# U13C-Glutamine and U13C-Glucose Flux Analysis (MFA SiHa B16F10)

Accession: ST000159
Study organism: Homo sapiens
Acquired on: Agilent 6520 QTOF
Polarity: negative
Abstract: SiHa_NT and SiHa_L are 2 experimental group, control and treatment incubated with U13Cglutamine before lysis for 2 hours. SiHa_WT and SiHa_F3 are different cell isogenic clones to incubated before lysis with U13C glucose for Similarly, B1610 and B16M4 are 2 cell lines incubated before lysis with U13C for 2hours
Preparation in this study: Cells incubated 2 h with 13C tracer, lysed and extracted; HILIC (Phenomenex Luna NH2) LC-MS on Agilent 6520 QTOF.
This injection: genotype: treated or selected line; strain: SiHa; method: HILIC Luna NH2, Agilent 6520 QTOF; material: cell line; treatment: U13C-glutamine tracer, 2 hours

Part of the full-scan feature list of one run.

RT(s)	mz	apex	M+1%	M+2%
396	430.062	2.0e3	-	-
396	443.131	1.9e3	-	-
396	282.038	1.2e3	-	-
396	421.179	1.0e3	-	-
397	319.107	1.2e3	-	-
398	377.085	1.8e3	-	-
398	361.130	1.2e3	-	-
398	387.167	1.2e3	-	-
398	212.078	1.1e3	-	-
399	352.855	1.0e3	-	-
400	174.058	1.4e3	-	-
400	291.097	1.4e3	-	-
401	285.045	1.6e3	-	-
401	354.045	1.5e3	-	-
401	718.525	9.6e2	-	-
402	216.036	1.1e3	-	-
403	794.559	2.6e3	-	-
403	157.086	1.6e3	-	-
403	171.137	1.2e3	-	-
403	173.093	1.1e3	-	-
404	168.041	1.2e3	-	-
404	1030.012	1.0e3	-	-
405	130.051	2.9e3	-	-
405	283.029	1.7e3	-	-
405	325.032	1.4e3	-	-
406	249.030	2.1e3	-	-
406	399.111	1.9e3	-	-
406	398.118	1.4e3	-	-
406	216.041	9.9e2	-	-
407	345.130	2.1e3	-	-
408	793.574	2.9e3	-	-
408	428.109	1.9e3	-	-
408	354.035	1.5e3	-	-
409	373.063	2.0e3	-	-
409	635.207	1.6e3	-	-
409	282.033	1.0e3	-	-
410	465.164	1.8e3	-	-
410	597.300	9.4e2	-	-
411	432.145	2.0e3	40	-
411	822.579	1.4e3	-	-
